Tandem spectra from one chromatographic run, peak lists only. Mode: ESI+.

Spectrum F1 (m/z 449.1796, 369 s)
109.0650; 44%,
119.0856; 42%,
123.0805; 45%,
157.1014; 47%,
159.0809; 39%,
161.0965; 38%,
171.1174; 41%,
189.0913; 43%,
195.1170; 38%,
199.1124; 38%,
201.0914; 46%,
211.1120; 38%,
283.1322; 43%,
311.1277; 42%,
311.1634; 42%,
325.1430; 44%,
339.1598; 42%,
343.1548; 45%,
357.1706; 43%,
367.1549; 45%,
371.1501; 41%,
385.1644; 74%,
389.1607; 42%,
403.1733; 53%,
413.1518; 55%,
417.1582; 38%,
431.1648; 100%,
447.3460; 57%

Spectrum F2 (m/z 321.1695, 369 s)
119.0858; 29%,
131.0857; 26%,
145.1012; 36%,
147.1172; 26%,
157.1016; 34%,
159.1170; 35%,
171.1167; 38%,
173.0962; 29%,
173.1326; 30%,
187.1122; 40%,
187.1483; 25%,
201.0910; 32%,
201.1273; 29%,
215.1065; 39%,
215.1430; 34%,
229.1225; 43%,
229.1584; 27%,
239.1438; 25%,
243.1383; 33%,
257.1167; 34%,
257.1537; 83%,
261.1113; 29%,
275.1281; 57%,
275.1641; 50%,
285.1483; 47%,
303.1227; 51%,
303.1589; 97%,
321.1702; 100%

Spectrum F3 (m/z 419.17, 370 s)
93.0700; 7%,
109.0649; 7%,
119.0858; 7%,
133.1014; 7%,
145.1013; 7%,
157.1013; 6%,
159.1171; 7%,
211.1116; 7%,
227.1073; 7%,
267.1379; 7%,
281.1532; 7%,
295.1333; 8%,
295.1684; 6%,
309.1482; 8%,
313.1429; 9%,
327.1585; 6%,
337.1808; 7%,
341.1390; 8%,
355.1582; 13%,
355.1908; 13%,
373.1615; 12%,
373.2021; 7%,
383.1483; 8%,
383.1909; 10%,
387.1437; 8%,
401.1543; 20%,
401.2075; 11%,
419.1688; 100%

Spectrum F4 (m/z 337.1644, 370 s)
145.1013; 34%,
157.1018; 33%,
159.1171; 31%,
161.0965; 25%,
171.1170; 35%,
173.0965; 28%,
185.0963; 23%,
185.1326; 31%,
189.0910; 33%,
199.1116; 25%,
203.1067; 23%,
213.1276; 35%,
217.1229; 29%,
227.1436; 28%,
231.1015; 28%,
231.1380; 48%,
245.1176; 23%,
245.1538; 41%,
255.1370; 28%,
259.1324; 41%,
273.1486; 72%,
277.1430; 27%,
291.1238; 27%,
291.1594; 54%,
301.1431; 51%,
319.1175; 23%,
319.1546; 90%,
337.1651; 100%

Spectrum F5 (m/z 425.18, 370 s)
161.0961; 51%,
163.0760; 41%,
177.0919; 46%,
187.1121; 55%,
189.0913; 44%,
203.1068; 50%,
215.1071; 46%,
227.1074; 45%,
241.1231; 71%,
255.1381; 57%,
259.0970; 46%,
269.1173; 50%,
283.1332; 64%,
287.1278; 80%,
301.1434; 76%,
315.1228; 44%,
329.1381; 75%,
333.1329; 48%,
343.1548; 98%,
347.1501; 74%,
361.1658; 84%,
365.1607; 45%,
371.1497; 49%,
375.1454; 43%,
379.1779; 52%,
389.1557; 86%,
393.1568; 43%,
407.1707; 100%

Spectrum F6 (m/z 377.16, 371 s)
129.0547; 12%,
157.1015; 11%,
171.1174; 12%,
173.0960; 10%,
187.1121; 10%,
197.1334; 10%,
211.1127; 13%,
215.1065; 10%,
225.1277; 11%,
229.1225; 11%,
239.1078; 10%,
243.1374; 10%,
253.1227; 11%,
257.1164; 10%,
267.1381; 12%,
271.1329; 14%,
285.1484; 16%,
295.1323; 11%,
299.1280; 16%,
313.1429; 24%,
313.1793; 13%,
317.1390; 12%,
331.1544; 25%,
341.1386; 15%,
341.1756; 10%,
359.1489; 32%,
359.1873; 16%,
377.1589; 100%

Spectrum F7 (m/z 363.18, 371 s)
133.1010; 20%,
157.1013; 27%,
159.1169; 21%,
171.1168; 24%,
173.0963; 23%,
211.1124; 23%,
215.1068; 21%,
229.1217; 28%,
239.1072; 21%,
243.1384; 27%,
253.1595; 20%,
257.1167; 26%,
257.1537; 27%,
271.1367; 25%,
271.1688; 41%,
281.1541; 22%,
285.1485; 26%,
289.1799; 20%,
299.1281; 34%,
299.1641; 63%,
303.1291; 23%,
303.1580; 21%,
317.1383; 43%,
317.1756; 53%,
327.1596; 44%,
345.1341; 36%,
345.1708; 64%,
363.1816; 100%

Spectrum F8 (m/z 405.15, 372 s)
119.0857; 7%,
157.1013; 9%,
161.0965; 7%,
197.1327; 8%,
209.1330; 7%,
211.1118; 8%,
225.1281; 7%,
227.1075; 8%,
229.1219; 7%,
267.1378; 8%,
285.1488; 7%,
295.1331; 7%,
295.1686; 7%,
299.1646; 8%,
313.1434; 8%,
313.1797; 7%,
323.1643; 10%,
327.1609; 8%,
341.1376; 8%,
341.1750; 15%,
345.1353; 8%,
359.1490; 13%,
359.1852; 10%,
369.1707; 14%,
373.1295; 8%,
387.1373; 15%,
387.1856; 19%,
405.1527; 100%

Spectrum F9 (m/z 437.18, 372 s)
109.0650; 47%,
145.1011; 60%,
187.1118; 51%,
197.0970; 52%,
211.1119; 46%,
241.1226; 51%,
243.1380; 49%,
253.1216; 48%,
257.1172; 52%,
267.1373; 47%,
285.1482; 62%,
299.1278; 53%,
309.1482; 58%,
313.1429; 66%,
327.1217; 55%,
327.1591; 71%,
331.1526; 52%,
341.1384; 66%,
345.1703; 47%,
355.1541; 66%,
359.1499; 63%,
373.1641; 93%,
383.1896; 51%,
387.1452; 47%,
391.1743; 62%,
401.1538; 86%,
405.1602; 70%,
419.1672; 100%

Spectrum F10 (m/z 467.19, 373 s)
95.0856; 60%,
97.0648; 63%,
107.0857; 68%,
109.0650; 84%,
121.1014; 63%,
159.0810; 67%,
161.0964; 62%,
177.0907; 66%,
189.0910; 61%,
211.1119; 65%,
213.0915; 67%,
213.1277; 68%,
269.1168; 60%,
281.1534; 72%,
283.1330; 67%,
297.1479; 71%,
311.1266; 95%,
325.1431; 81%,
329.1371; 70%,
343.1543; 89%,
371.1478; 87%,
375.1434; 63%,
385.1640; 73%,
389.1595; 80%,
403.1758; 88%,
431.1687; 73%,
447.3488; 68%,
449.1812; 100%

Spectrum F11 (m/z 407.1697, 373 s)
133.1012; 12%,
157.1014; 11%,
213.1272; 11%,
215.1073; 11%,
227.1071; 11%,
237.1280; 10%,
241.1234; 14%,
255.1384; 15%,
269.1535; 14%,
283.1325; 17%,
287.1278; 11%,
297.1483; 18%,
301.1427; 20%,
311.1272; 14%,
315.1592; 18%,
325.1433; 11%,
325.1798; 14%,
329.1389; 19%,
343.1548; 28%,
343.1913; 15%,
357.1358; 11%,
361.1653; 18%,
371.1469; 19%,
371.1876; 14%,
375.1486; 11%,
389.1563; 33%,
389.2072; 14%,
407.1688; 100%

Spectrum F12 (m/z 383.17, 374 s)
107.0857; 40%,
119.0857; 48%,
151.0759; 38%,
159.1174; 38%,
185.0965; 44%,
187.1118; 38%,
189.0912; 43%,
199.1120; 54%,
201.1284; 38%,
203.1070; 43%,
213.1277; 37%,
217.1226; 46%,
227.1074; 48%,
231.1383; 47%,
245.1174; 54%,
255.1371; 55%,
259.1327; 57%,
273.1487; 68%,
277.1432; 42%,
287.1275; 75%,
301.1432; 87%,
305.1383; 79%,
319.1548; 100%,
329.1378; 47%,
333.1335; 45%,
337.1657; 49%,
347.1494; 57%,
365.1607; 76%

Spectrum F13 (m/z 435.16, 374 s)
109.0646; 7%,
119.0855; 7%,
215.1063; 7%,
227.1068; 7%,
239.1425; 7%,
269.1533; 7%,
293.1515; 8%,
297.1475; 7%,
311.1269; 8%,
311.1631; 9%,
325.1428; 8%,
325.1803; 9%,
329.1375; 8%,
329.1750; 6%,
339.1586; 7%,
343.1541; 7%,
353.1753; 12%,
357.1340; 7%,
357.1743; 8%,
371.1486; 7%,
371.1892; 13%,
389.1589; 7%,
389.1956; 7%,
399.1850; 10%,
403.1360; 8%,
417.1524; 11%,
417.2000; 12%,
435.1623; 100%

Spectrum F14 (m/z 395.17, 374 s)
133.1013; 25%,
145.1011; 27%,
173.0961; 24%,
187.1119; 30%,
201.0910; 24%,
203.1070; 24%,
215.1069; 27%,
225.1282; 25%,
229.1226; 27%,
243.1384; 33%,
257.1173; 32%,
271.1327; 37%,
275.1275; 23%,
285.1483; 46%,
289.1431; 33%,
299.1281; 34%,
303.1588; 32%,
313.1428; 50%,
317.1383; 48%,
331.1544; 63%,
335.1492; 30%,
341.1380; 24%,
345.1348; 23%,
349.1655; 32%,
359.1493; 45%,
363.1466; 27%,
377.1597; 72%,
395.1704; 100%

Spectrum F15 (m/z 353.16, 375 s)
109.0648; 41%,
145.1012; 37%,
157.1016; 35%,
159.1169; 47%,
171.1167; 39%,
173.0963; 44%,
175.1121; 46%,
187.1119; 51%,
201.1269; 44%,
205.1215; 39%,
215.1072; 52%,
229.1223; 64%,
231.1381; 38%,
233.1177; 42%,
243.1377; 53%,
247.1325; 43%,
257.1180; 40%,
261.1488; 45%,
271.1328; 60%,
275.1284; 71%,
289.1433; 100%,
289.1794; 41%,
293.1389; 39%,
307.1537; 74%,
317.1383; 65%,
335.1486; 100%,
335.1847; 36%,
353.1605; 88%

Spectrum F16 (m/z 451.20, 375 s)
107.0855; 52%,
119.0855; 52%,
123.0802; 65%,
131.0858; 48%,
135.0809; 48%,
145.1014; 56%,
157.1014; 60%,
173.0964; 48%,
203.1068; 49%,
215.1068; 58%,
241.1237; 64%,
253.1224; 49%,
255.1386; 50%,
267.1383; 57%,
271.1330; 55%,
295.1330; 61%,
299.1273; 56%,
309.1486; 51%,
313.1428; 73%,
327.1596; 73%,
355.1546; 60%,
369.1705; 92%,
373.1675; 48%,
387.1834; 94%,
415.1715; 75%,
419.1316; 51%,
433.1891; 100%,
447.3478; 73%

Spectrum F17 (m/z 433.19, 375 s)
107.0857; 42%,
119.0856; 41%,
157.1014; 36%,
159.0807; 30%,
161.0966; 32%,
171.1168; 30%,
173.0962; 30%,
187.1121; 37%,
199.1125; 32%,
201.0907; 30%,
211.1116; 30%,
237.1280; 30%,
253.1221; 30%,
267.1379; 41%,
281.1529; 40%,
309.1479; 53%,
313.1422; 39%,
323.1636; 45%,
327.1582; 40%,
337.1424; 32%,
341.1386; 31%,
351.1583; 45%,
355.1544; 41%,
369.1677; 83%,
369.2077; 37%,
387.1826; 74%,
397.1658; 42%,
415.1755; 100%

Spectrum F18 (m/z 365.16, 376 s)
145.1013; 26%,
157.1014; 27%,
171.1169; 31%,
173.0962; 25%,
185.1324; 23%,
199.1115; 28%,
203.1072; 24%,
213.1282; 25%,
217.1222; 24%,
241.1221; 42%,
245.1168; 23%,
255.1382; 29%,
259.1329; 33%,
269.1172; 25%,
273.1483; 31%,
283.1327; 31%,
283.1687; 30%,
287.1277; 36%,
287.1633; 31%,
301.1427; 62%,
301.1793; 42%,
305.1387; 27%,
319.1538; 49%,
329.1379; 35%,
329.1749; 34%,
347.1488; 67%,
347.1867; 37%,
365.1590; 100%

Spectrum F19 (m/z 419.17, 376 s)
119.0856; 6%,
157.1020; 7%,
159.0808; 6%,
159.1172; 7%,
173.0964; 7%,
211.1125; 6%,
225.1278; 7%,
253.1220; 6%,
267.1381; 8%,
281.1539; 7%,
295.1320; 9%,
295.1688; 6%,
309.1481; 9%,
313.1431; 7%,
327.0967; 7%,
327.1589; 9%,
337.1436; 6%,
337.1805; 8%,
355.1538; 9%,
355.1916; 7%,
357.1686; 8%,
373.1659; 7%,
373.2023; 7%,
383.1458; 8%,
383.1891; 9%,
401.1605; 16%,
401.1991; 9%,
419.1727; 100%

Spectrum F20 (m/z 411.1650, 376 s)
109.0649; 20%,
147.0806; 17%,
173.0959; 20%,
185.0965; 21%,
217.1222; 20%,
227.1083; 21%,
231.1016; 20%,
241.1222; 20%,
245.1164; 18%,
259.1321; 19%,
269.1170; 18%,
273.1120; 21%,
287.1273; 33%,
301.1434; 22%,
305.1386; 17%,
315.1222; 22%,
315.1595; 17%,
329.1747; 26%,
333.1335; 32%,
347.1488; 29%,
347.1868; 17%,
351.1442; 20%,
361.1258; 20%,
375.1404; 22%,
375.1846; 29%,
393.1489; 26%,
393.2009; 21%,
411.1695; 100%

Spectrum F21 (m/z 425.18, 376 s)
109.0646; 60%,
157.1013; 55%,
159.0807; 56%,
173.0963; 53%,
187.1120; 55%,
213.0911; 52%,
227.1075; 73%,
241.1223; 69%,
255.1376; 61%,
259.1327; 56%,
269.1176; 59%,
283.1330; 55%,
287.0914; 54%,
287.1276; 80%,
297.1115; 51%,
301.1433; 100%,
315.1228; 63%,
329.1376; 96%,
333.1338; 59%,
343.1539; 80%,
347.1500; 94%,
361.1650; 90%,
365.1197; 65%,
371.1489; 52%,
375.1421; 59%,
379.1776; 65%,
389.1578; 92%,
407.1703; 98%

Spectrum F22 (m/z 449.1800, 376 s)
83.0493; 47%,
107.0856; 46%,
109.0649; 63%,
119.0856; 59%,
123.0806; 50%,
151.0753; 47%,
185.0963; 51%,
187.1120; 45%,
189.0912; 49%,
209.1326; 49%,
241.1220; 48%,
255.1370; 55%,
265.1209; 45%,
269.1166; 47%,
283.1328; 64%,
325.1439; 73%,
339.1598; 64%,
343.1551; 50%,
353.1388; 48%,
367.1896; 63%,
371.1503; 49%,
385.1610; 67%,
385.2026; 63%,
413.1564; 52%,
413.1967; 57%,
431.1634; 100%,
431.2144; 55%,
447.3485; 67%

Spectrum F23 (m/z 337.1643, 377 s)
121.1017; 26%,
133.1012; 26%,
145.1013; 31%,
157.1013; 33%,
159.1171; 34%,
161.0963; 30%,
171.1169; 29%,
173.0961; 26%,
175.1122; 25%,
185.1327; 36%,
187.1117; 32%,
189.0909; 31%,
203.1069; 30%,
213.1277; 27%,
217.1223; 35%,
227.1426; 28%,
231.1022; 31%,
231.1378; 44%,
245.1163; 29%,
245.1530; 36%,
255.1380; 33%,
259.1330; 37%,
273.1484; 63%,
277.1507; 33%,
291.1589; 62%,
301.1430; 56%,
319.1542; 93%,
337.1656; 100%

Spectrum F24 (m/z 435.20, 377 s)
95.0490; 52%,
95.0854; 51%,
107.0853; 53%,
109.0646; 54%,
119.0855; 64%,
157.1007; 65%,
209.1322; 51%,
215.1066; 52%,
229.1219; 55%,
251.1065; 57%,
267.1363; 59%,
269.1166; 61%,
283.1321; 52%,
297.1477; 70%,
311.1263; 66%,
311.1631; 87%,
325.1788; 66%,
329.1744; 61%,
343.1546; 52%,
353.1368; 59%,
353.1743; 88%,
357.1329; 66%,
371.1880; 100%,
389.1570; 68%,
399.1830; 98%,
403.1369; 70%,
417.1434; 99%,
417.1993; 100%

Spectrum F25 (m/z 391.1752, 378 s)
149.0235; 100%,
157.1017; 9%,
167.0342; 10%,
183.1171; 7%,
211.1120; 8%,
215.1071; 7%,
225.1266; 11%,
239.1071; 7%,
239.1430; 9%,
243.1380; 8%,
253.1222; 8%,
257.1168; 8%,
267.1382; 16%,
271.1327; 8%,
281.1534; 13%,
285.1487; 13%,
299.1280; 8%,
299.1644; 8%,
309.1484; 11%,
313.1431; 14%,
327.1590; 26%,
331.1543; 11%,
345.1701; 22%,
355.1538; 12%,
355.1910; 9%,
373.1651; 27%,
373.2041; 8%,
391.1750; 85%

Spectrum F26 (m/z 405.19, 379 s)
107.0855; 15%,
225.1279; 14%,
229.1225; 16%,
239.1074; 16%,
239.1432; 14%,
253.1222; 15%,
267.1378; 18%,
281.1172; 15%,
281.1498; 18%,
285.1109; 16%,
285.1482; 15%,
295.1320; 19%,
295.1686; 20%,
299.1279; 20%,
299.1639; 17%,
313.1439; 19%,
313.1799; 15%,
323.1634; 21%,
327.1593; 22%,
341.1384; 21%,
341.1757; 31%,
359.1485; 16%,
359.1866; 25%,
369.1702; 28%,
373.1269; 18%,
387.1371; 39%,
387.1853; 31%,
405.1938; 100%

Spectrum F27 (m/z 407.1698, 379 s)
157.1016; 12%,
185.0959; 12%,
199.1116; 12%,
227.1073; 11%,
241.1223; 16%,
243.1371; 11%,
255.1385; 14%,
269.1175; 12%,
283.1328; 15%,
283.1683; 12%,
287.1270; 11%,
297.1485; 13%,
301.1430; 15%,
315.1593; 16%,
325.1434; 17%,
325.1794; 12%,
329.1384; 17%,
329.1750; 11%,
343.1544; 22%,
343.1916; 14%,
347.1467; 11%,
361.1652; 21%,
371.1446; 15%,
371.1886; 19%,
375.1458; 13%,
389.1555; 30%,
389.2060; 17%,
407.1695; 100%

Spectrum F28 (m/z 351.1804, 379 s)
145.1014; 38%,
157.1013; 40%,
159.1170; 45%,
171.1171; 43%,
173.1323; 36%,
199.1121; 40%,
203.1066; 44%,
217.1219; 43%,
227.1074; 45%,
227.1435; 38%,
231.1018; 38%,
231.1376; 36%,
245.1173; 51%,
245.1539; 46%,
259.1334; 47%,
259.1689; 44%,
269.1534; 48%,
273.1479; 46%,
287.1280; 45%,
287.1641; 91%,
291.1225; 38%,
305.1382; 60%,
305.1745; 58%,
315.1220; 40%,
315.1588; 73%,
333.1327; 68%,
333.1699; 95%,
351.1819; 100%

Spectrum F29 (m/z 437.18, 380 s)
107.0856; 44%,
109.0649; 51%,
119.0857; 46%,
123.0805; 51%,
147.0806; 45%,
173.0965; 65%,
227.1075; 51%,
229.1223; 45%,
239.1069; 49%,
253.1223; 50%,
257.1173; 45%,
285.1486; 53%,
295.1322; 45%,
299.1272; 58%,
313.1431; 55%,
327.1593; 48%,
331.1546; 52%,
341.1382; 56%,
355.1545; 64%,
355.1890; 57%,
359.1490; 97%,
373.1636; 90%,
377.1592; 51%,
391.1765; 61%,
401.1530; 62%,
401.2061; 54%,
405.1573; 46%,
419.1652; 100%

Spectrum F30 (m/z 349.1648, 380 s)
145.1013; 21%,
157.1012; 25%,
159.1176; 17%,
171.1169; 20%,
173.0965; 16%,
183.1174; 17%,
187.1120; 18%,
197.1323; 19%,
199.1120; 18%,
201.1282; 16%,
215.1071; 17%,
225.1280; 20%,
229.1223; 21%,
239.1429; 16%,
243.1013; 16%,
243.1380; 30%,
257.1164; 16%,
257.1541; 38%,
267.1383; 16%,
271.1331; 25%,
285.1485; 47%,
289.1433; 18%,
303.1228; 16%,
303.1588; 54%,
313.1430; 31%,
331.1541; 64%,
331.1913; 19%,
349.1651; 100%

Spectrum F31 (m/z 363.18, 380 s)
145.1015; 22%,
157.1014; 28%,
171.1173; 25%,
173.0962; 21%,
183.1165; 22%,
197.1334; 21%,
215.1072; 24%,
225.1290; 23%,
229.1230; 26%,
239.1070; 22%,
239.1434; 25%,
243.1373; 23%,
257.1177; 31%,
257.1543; 35%,
271.1332; 37%,
271.1673; 32%,
281.1536; 34%,
285.1122; 22%,
285.1486; 29%,
299.1272; 34%,
299.1639; 63%,
303.1593; 25%,
317.1384; 35%,
317.1748; 51%,
327.1593; 40%,
345.1333; 37%,
345.1706; 84%,
363.1810; 100%

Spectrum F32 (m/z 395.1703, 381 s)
157.1013; 31%,
159.1169; 24%,
173.0963; 32%,
187.1120; 24%,
211.1122; 24%,
215.1069; 26%,
225.1284; 24%,
229.1231; 34%,
243.1382; 32%,
257.1178; 32%,
257.1552; 27%,
271.1331; 52%,
285.1132; 25%,
285.1488; 46%,
289.1438; 29%,
299.1283; 43%,
303.1591; 27%,
313.1429; 38%,
313.1794; 32%,
317.1387; 54%,
331.1543; 68%,
335.1499; 38%,
349.1656; 32%,
359.1494; 55%,
363.1451; 28%,
377.1600; 81%,
377.1996; 24%,
395.1705; 100%

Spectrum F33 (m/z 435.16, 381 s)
107.0852; 6%,
109.0648; 6%,
123.0800; 6%,
157.1010; 7%,
173.0959; 7%,
213.0905; 6%,
241.1222; 7%,
255.1378; 7%,
267.1378; 7%,
269.1519; 6%,
297.1469; 8%,
311.1264; 7%,
311.1628; 8%,
325.1796; 8%,
339.1584; 8%,
343.1540; 6%,
353.1745; 10%,
357.1311; 8%,
357.1694; 8%,
371.1511; 8%,
371.1874; 12%,
389.1523; 8%,
389.2032; 8%,
399.1817; 12%,
403.1337; 8%,
417.1516; 12%,
417.2015; 15%,
435.1625; 100%

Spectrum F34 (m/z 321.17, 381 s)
121.1013; 24%,
145.1013; 22%,
157.1013; 30%,
159.1172; 30%,
171.1167; 26%,
173.0962; 30%,
173.1327; 25%,
175.1121; 18%,
187.1120; 30%,
187.1476; 19%,
201.0905; 22%,
201.1270; 22%,
215.1070; 30%,
215.1430; 28%,
229.1223; 28%,
229.1586; 25%,
243.1378; 29%,
257.1165; 26%,
257.1529; 50%,
261.1112; 24%,
261.1491; 35%,
275.1285; 26%,
275.1641; 50%,
285.1482; 34%,
289.1155; 20%,
303.1223; 41%,
303.1592; 72%,
321.1703; 100%

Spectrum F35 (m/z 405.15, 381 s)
107.0855; 8%,
109.0649; 7%,
159.1167; 7%,
171.1168; 7%,
173.0965; 7%,
225.1279; 7%,
239.1074; 10%,
267.1380; 9%,
281.1167; 8%,
281.1522; 9%,
285.1134; 8%,
295.1685; 8%,
299.1281; 7%,
299.1639; 8%,
313.1429; 8%,
313.1792; 9%,
323.1644; 8%,
327.1602; 8%,
341.1378; 11%,
341.1750; 14%,
345.1712; 7%,
359.1484; 8%,
359.1861; 13%,
369.1705; 11%,
373.1285; 10%,
387.1349; 11%,
387.1840; 22%,
405.1526; 100%

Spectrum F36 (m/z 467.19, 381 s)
83.0494; 67%,
109.0649; 67%,
121.0648; 49%,
123.0807; 49%,
161.0961; 64%,
163.0757; 53%,
173.0970; 60%,
177.0912; 51%,
187.1114; 55%,
201.0918; 65%,
241.1223; 59%,
243.1396; 50%,
255.1017; 52%,
297.1128; 54%,
297.1482; 71%,
311.1272; 61%,
325.1434; 54%,
329.1389; 68%,
343.1559; 54%,
357.1350; 66%,
371.1496; 63%,
385.1654; 53%,
389.1591; 57%,
403.1754; 78%,
431.1605; 100%,
435.1696; 63%,
447.3468; 64%,
449.1855; 84%

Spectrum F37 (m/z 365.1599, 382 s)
145.1010; 23%,
157.1015; 27%,
171.1171; 27%,
173.0965; 23%,
187.1115; 21%,
199.1118; 23%,
213.1276; 30%,
217.1221; 19%,
227.1082; 27%,
231.1390; 21%,
241.1228; 24%,
245.1542; 19%,
255.1380; 29%,
259.1329; 38%,
273.1485; 30%,
283.1371; 26%,
283.1688; 25%,
287.1275; 30%,
287.1639; 23%,
301.1428; 45%,
301.1790; 39%,
305.1385; 21%,
319.1545; 42%,
329.1376; 32%,
329.1752; 29%,
347.1490; 53%,
347.1865; 34%,
365.1591; 100%

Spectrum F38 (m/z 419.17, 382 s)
119.0855; 7%,
133.1011; 6%,
159.0808; 6%,
171.1164; 6%,
173.0965; 7%,
211.1120; 6%,
253.1223; 6%,
267.1370; 7%,
281.1531; 7%,
285.1485; 6%,
295.1324; 8%,
299.1642; 6%,
309.1482; 9%,
313.1425; 6%,
327.1597; 6%,
337.1435; 6%,
337.1795; 7%,
341.1393; 9%,
355.1561; 12%,
355.1906; 10%,
359.1528; 6%,
373.1638; 12%,
383.1477; 7%,
383.1894; 10%,
387.1434; 8%,
401.1542; 15%,
401.2041; 11%,
419.1685; 100%

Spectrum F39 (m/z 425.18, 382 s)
107.0857; 50%,
119.0856; 49%,
123.0805; 50%,
145.1014; 51%,
161.0965; 55%,
189.0912; 49%,
215.1074; 58%,
227.1072; 52%,
231.1018; 58%,
241.1232; 55%,
255.1017; 49%,
255.1381; 50%,
269.1176; 78%,
283.1333; 53%,
287.1274; 50%,
301.1432; 78%,
315.1228; 55%,
315.1588; 63%,
329.1384; 100%,
333.1344; 49%,
343.1548; 61%,
347.1123; 51%,
347.1501; 69%,
361.1656; 93%,
365.1603; 54%,
375.1456; 52%,
389.1562; 78%,
407.1696; 91%

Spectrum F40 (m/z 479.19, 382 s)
83.0493; 13%,
95.0856; 13%,
105.0702; 9%,
107.0857; 15%,
109.0648; 13%,
121.1014; 12%,
123.0804; 12%,
135.0806; 14%,
145.1012; 14%,
159.0806; 11%,
177.0912; 13%,
201.0910; 13%,
213.0915; 12%,
295.1336; 15%,
323.1288; 9%,
337.1418; 11%,
341.1396; 11%,
355.1526; 14%,
365.1393; 11%,
369.1707; 12%,
383.1883; 7%,
415.1740; 15%,
425.1956; 16%,
443.2083; 17%,
447.1737; 15%,
447.3463; 16%,
461.1789; 17%,
479.1943; 100%

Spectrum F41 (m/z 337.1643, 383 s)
145.1013; 31%,
157.1013; 50%,
171.1169; 41%,
173.0963; 31%,
175.1121; 29%,
185.1328; 39%,
187.1119; 34%,
189.0916; 28%,
189.1274; 28%,
199.1120; 30%,
203.1067; 38%,
213.1281; 37%,
217.1225; 37%,
219.1021; 33%,
227.1436; 27%,
231.1020; 30%,
231.1381; 58%,
245.1172; 33%,
245.1538; 53%,
255.1388; 30%,
259.1333; 43%,
273.1484; 77%,
277.1441; 33%,
291.1225; 46%,
291.1588; 64%,
301.1427; 64%,
319.1542; 100%,
337.1642; 94%

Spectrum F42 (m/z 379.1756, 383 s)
119.0855; 20%,
157.1014; 23%,
171.1167; 26%,
173.0962; 21%,
199.1119; 18%,
213.0910; 20%,
213.1274; 19%,
215.1066; 20%,
223.1486; 28%,
227.1075; 19%,
227.1429; 26%,
241.1227; 23%,
245.1540; 18%,
251.1436; 28%,
255.1390; 30%,
259.1329; 20%,
269.1535; 68%,
273.1486; 28%,
287.1641; 44%,
297.1486; 45%,
301.1070; 19%,
301.1442; 27%,
315.1587; 77%,
319.1547; 22%,
333.1702; 53%,
343.1544; 45%,
361.1653; 100%,
379.1750; 85%

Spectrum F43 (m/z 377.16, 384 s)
119.0855; 8%,
157.1014; 8%,
169.1010; 8%,
171.1170; 11%,
183.1171; 8%,
197.1324; 9%,
211.1122; 11%,
225.1272; 9%,
229.1232; 8%,
239.1068; 8%,
239.1432; 8%,
243.1374; 9%,
253.1224; 12%,
257.1521; 8%,
267.1381; 11%,
271.1335; 11%,
285.1483; 13%,
299.1282; 11%,
299.1640; 8%,
313.1433; 18%,
313.1799; 14%,
317.1385; 11%,
331.1540; 21%,
341.1424; 10%,
341.1746; 11%,
359.1490; 23%,
359.1870; 16%,
377.1587; 100%

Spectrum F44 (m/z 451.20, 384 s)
107.0856; 59%,
109.0651; 50%,
161.0963; 57%,
203.1066; 48%,
215.1074; 45%,
217.1231; 51%,
229.1224; 44%,
267.1378; 51%,
271.1326; 49%,
281.1163; 54%,
281.1529; 45%,
295.1326; 54%,
299.1286; 47%,
309.1484; 55%,
327.1246; 46%,
327.1600; 46%,
341.1395; 52%,
341.1771; 49%,
355.1176; 44%,
355.1544; 46%,
369.1693; 50%,
373.1655; 59%,
387.1785; 70%,
415.1740; 86%,
419.1314; 45%,
433.1863; 100%,
447.3465; 63%,
451.2056; 99%

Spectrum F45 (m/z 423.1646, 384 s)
109.0651; 12%,
145.1012; 11%,
157.1015; 11%,
171.1167; 12%,
197.1326; 11%,
211.1122; 13%,
229.1223; 11%,
239.1071; 11%,
241.1223; 12%,
257.1168; 13%,
285.1118; 12%,
299.1275; 16%,
299.1638; 15%,
317.1383; 12%,
327.1218; 12%,
327.1595; 16%,
331.1181; 13%,
341.1758; 13%,
345.1334; 16%,
359.1483; 13%,
359.1865; 23%,
363.1437; 11%,
373.1296; 12%,
387.1819; 22%,
391.1361; 13%,
405.1470; 24%,
405.2020; 19%,
423.1602; 100%

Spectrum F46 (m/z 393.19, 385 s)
145.1013; 34%,
157.1011; 36%,
183.1170; 36%,
213.1280; 34%,
227.1070; 44%,
241.1228; 37%,
255.1016; 40%,
255.1376; 42%,
269.1196; 39%,
269.1510; 43%,
283.1320; 34%,
283.1651; 35%,
287.1276; 45%,
297.1118; 37%,
297.1486; 41%,
301.1427; 37%,
311.1636; 43%,
315.1223; 41%,
315.1588; 46%,
329.1379; 54%,
329.1754; 62%,
333.1353; 35%,
347.1492; 50%,
357.1705; 61%,
361.1276; 40%,
375.1390; 60%,
375.1834; 75%,
393.1927; 100%

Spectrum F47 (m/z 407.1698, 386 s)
109.0647; 12%,
145.1012; 11%,
157.1014; 14%,
199.1115; 13%,
213.1282; 14%,
227.1070; 12%,
241.1220; 14%,
255.1023; 12%,
255.1374; 12%,
269.1543; 11%,
283.1319; 13%,
283.1654; 11%,
287.1276; 12%,
297.1481; 16%,
301.1433; 16%,
315.1592; 16%,
325.1440; 14%,
329.1384; 18%,
329.1753; 12%,
343.1544; 24%,
343.1917; 17%,
361.1644; 19%,
371.1443; 16%,
371.1902; 17%,
375.1452; 15%,
389.1554; 31%,
389.2061; 21%,
407.1689; 100%

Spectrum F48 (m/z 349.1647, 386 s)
107.0857; 15%,
145.1015; 17%,
157.1015; 19%,
159.1173; 17%,
169.1014; 15%,
171.1166; 18%,
173.0962; 16%,
183.1170; 17%,
187.1121; 15%,
197.1327; 18%,
201.0910; 15%,
201.1278; 19%,
215.1069; 18%,
215.1424; 16%,
225.1281; 16%,
229.1225; 19%,
239.1433; 16%,
243.1374; 32%,
257.1534; 33%,
267.1382; 19%,
271.1330; 23%,
285.1483; 47%,
289.1439; 21%,
303.1587; 48%,
313.1429; 32%,
331.1542; 62%,
331.1918; 19%,
349.1652; 100%

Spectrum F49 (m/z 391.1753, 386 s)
119.0856; 8%,
133.1015; 7%,
149.0236; 100%,
157.1013; 8%,
159.1169; 7%,
167.0339; 10%,
171.1174; 7%,
213.1275; 7%,
225.1273; 8%,
229.1210; 8%,
253.1229; 9%,
267.1376; 12%,
271.1335; 9%,
281.1533; 12%,
285.1481; 11%,
295.1328; 9%,
299.1287; 7%,
299.1641; 11%,
309.1485; 10%,
313.1425; 11%,
327.1590; 22%,
331.1549; 13%,
345.1334; 8%,
345.1711; 16%,
355.1536; 15%,
373.1650; 29%,
373.2048; 9%,
391.1756; 73%

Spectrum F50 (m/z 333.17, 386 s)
157.1011; 21%,
159.0803; 15%,
159.1171; 17%,
169.1018; 15%,
171.1169; 18%,
183.1160; 15%,
185.0965; 14%,
185.1326; 18%,
187.1120; 17%,
199.1117; 18%,
199.1482; 15%,
213.1270; 22%,
215.1069; 15%,
225.1272; 14%,
227.1073; 22%,
227.1439; 24%,
241.1231; 19%,
241.1589; 17%,
255.1394; 17%,
259.1334; 17%,
269.1535; 43%,
273.1477; 19%,
287.1277; 25%,
287.1642; 51%,
297.1482; 26%,
315.1225; 27%,
315.1590; 53%,
333.1700; 100%

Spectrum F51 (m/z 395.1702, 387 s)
145.1017; 34%,
147.0803; 28%,
157.1010; 29%,
161.0956; 28%,
171.1170; 32%,
173.0959; 33%,
211.1120; 28%,
215.1067; 39%,
229.1223; 45%,
243.1389; 41%,
253.1231; 28%,
257.1174; 46%,
271.1323; 40%,
285.1482; 35%,
289.1429; 33%,
299.1269; 45%,
303.1222; 29%,
303.1588; 38%,
313.1427; 47%,
317.1382; 57%,
331.1541; 64%,
335.1502; 36%,
345.1343; 28%,
349.1655; 46%,
359.1492; 58%,
363.1459; 29%,
377.1584; 87%,
395.1695; 100%

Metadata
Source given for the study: environmental samples
Mass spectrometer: Q Exactive
Sample: method: C18 reverse phase, positive ESI, Q Exactive; latitude and longitude as deposited: 34.85 N, 121.52 W; extract: PPL solid-phase extraction, methanol elution; material: seawater dissolved organic matter
Title: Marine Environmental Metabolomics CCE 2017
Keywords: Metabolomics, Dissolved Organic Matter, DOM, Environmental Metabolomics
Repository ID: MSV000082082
